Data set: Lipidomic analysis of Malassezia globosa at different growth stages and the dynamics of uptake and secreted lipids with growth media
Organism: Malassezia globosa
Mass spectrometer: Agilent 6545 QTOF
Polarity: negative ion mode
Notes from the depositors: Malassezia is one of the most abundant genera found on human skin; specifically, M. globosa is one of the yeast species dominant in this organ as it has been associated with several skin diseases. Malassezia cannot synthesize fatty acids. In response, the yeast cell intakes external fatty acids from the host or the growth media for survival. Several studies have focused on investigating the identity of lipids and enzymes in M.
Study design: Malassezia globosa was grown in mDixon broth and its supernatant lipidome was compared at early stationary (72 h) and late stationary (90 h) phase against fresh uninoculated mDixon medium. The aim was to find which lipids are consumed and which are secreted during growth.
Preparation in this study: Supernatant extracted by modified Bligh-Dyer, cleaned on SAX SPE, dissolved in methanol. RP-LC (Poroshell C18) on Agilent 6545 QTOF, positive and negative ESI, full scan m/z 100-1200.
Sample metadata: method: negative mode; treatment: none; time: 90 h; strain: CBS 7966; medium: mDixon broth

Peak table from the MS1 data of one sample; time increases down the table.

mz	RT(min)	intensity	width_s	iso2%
160.009	5.99	9.4e2	8	-
265.149	6.00	9.5e2	5	-
104.021	6.06	8.5e2	5	-
230.013	6.07	1.3e3	3	-
103.002	6.07	1.2e3	1	-
263.035	6.08	8.4e2	4	-
201.022	6.11	1.5e3	4	-
245.029	6.13	9.3e2	9	-
104.997	6.14	1.1e3	4	-
148.008	6.14	9.0e2	4	-
249.021	6.16	1.5e3	19	-
293.180	6.16	1.2e3	3	-
119.025	6.17	1.5e3	5	-
247.025	6.18	1.4e3	11	-
146.012	6.19	9.6e2	2	-
248.025	6.20	1.6e3	22	-
149.004	6.20	9.6e2	4	-
234.026	6.20	9.2e2	4	-
177.017	6.21	1.0e3	4	-
328.237	6.21	1.2e3	6	-
206.015	6.24	1.1e3	5	-
191.016	6.26	1.3e3	3	-
156.014	6.27	1.2e3	10	-
115.921	6.28	8.5e2	3	-
130.000	6.30	1.9e3	5	-
246.027	6.30	1.3e3	5	-
169.834	6.30	1.3e3	3	-
203.036	6.30	8.8e2	2	-
219.029	6.31	1.7e3	11	-
146.012	6.31	1.1e3	2	-
149.005	6.33	9.2e2	2	-
128.002	6.34	8.5e2	5	-
161.005	6.34	1.2e3	5	-
220.028	6.35	1.3e3	3	-
201.023	6.36	1.5e3	7	-
190.020	6.36	8.7e2	9	-
128.998	6.37	1.1e3	5	-
129.021	6.37	1.8e3	5	-
160.008	6.38	9.0e2	3	-
217.035	6.40	9.5e2	3	-
233.009	6.40	1.8e3	16	-
109.041	6.41	1.6e3	1	-
218.032	6.41	1.2e3	4	-
265.149	6.42	1.1e3	5	-
239.060	6.42	1.8e3	4	-
417.324	6.42	1.0e3	4	-
223.029	6.43	1.5e3	4	-
107.025	6.43	1.3e3	8	-
165.041	6.43	9.5e2	5	-
409.281	6.43	1.8e3	3	-
253.219	6.43	1.0e3	4	-
293.178	6.44	1.9e3	5	-
429.269	6.44	1.5e3	5	-
421.228	6.44	1.1e3	2	-
395.263	6.44	9.8e2	2	-
139.007	6.45	1.2e3	2	-
337.207	6.45	9.2e2	2	-
489.280	6.45	9.1e2	3	-
423.294	6.45	1.2e3	4	-
313.079	6.46	8.9e2	3	-
217.036	6.51	9.9e2	4	-
128.998	6.52	9.7e2	4	-
235.024	6.52	9.3e2	4	-
132.013	6.52	1.7e3	9	-
177.017	6.52	1.1e3	9	-
160.010	6.52	9.9e2	2	-
161.004	6.53	1.1e3	6	-
983.991	6.53	9.2e2	8	-
104.997	6.55	1.5e3	4	-
132.924	6.55	1.4e3	2	-
159.021	6.55	1.1e3	12	-
299.260	6.56	1.3e3	3	-
171.832	6.56	8.8e2	3	-
112.007	6.57	1.5e3	3	-
176.020	6.57	8.9e2	5	-
245.030	6.58	9.0e2	9	-
231.012	6.59	9.5e2	10	-
471.278	6.61	9.4e2	3	-
121.041	6.62	9.0e2	8	-
206.015	6.63	9.2e2	12	-
233.009	6.63	1.9e3	11	-
113.003	6.66	1.5e3	6	-
230.014	6.66	1.1e3	8	-
439.249	6.66	1.1e3	3	-
104.021	6.66	1.0e3	7	-
822.590	6.66	8.9e2	2	-
467.246	6.66	8.5e2	3	-
247.024	6.68	1.6e3	14	-
115.921	6.71	1.5e3	5	-
207.010	6.71	1.3e3	4	-
172.831	6.72	1.9e3	26	-
176.020	6.73	1.2e3	5	-
119.026	6.73	9.4e2	7	-
156.014	6.73	9.1e2	10	-
177.016	6.73	9.6e2	4	-
134.894	6.74	8.6e2	2	-
191.017	6.75	1.8e3	1	-
128.002	6.76	1.0e3	3	-
169.835	6.77	1.2e3	2	-
132.021	6.77	8.9e2	6	-
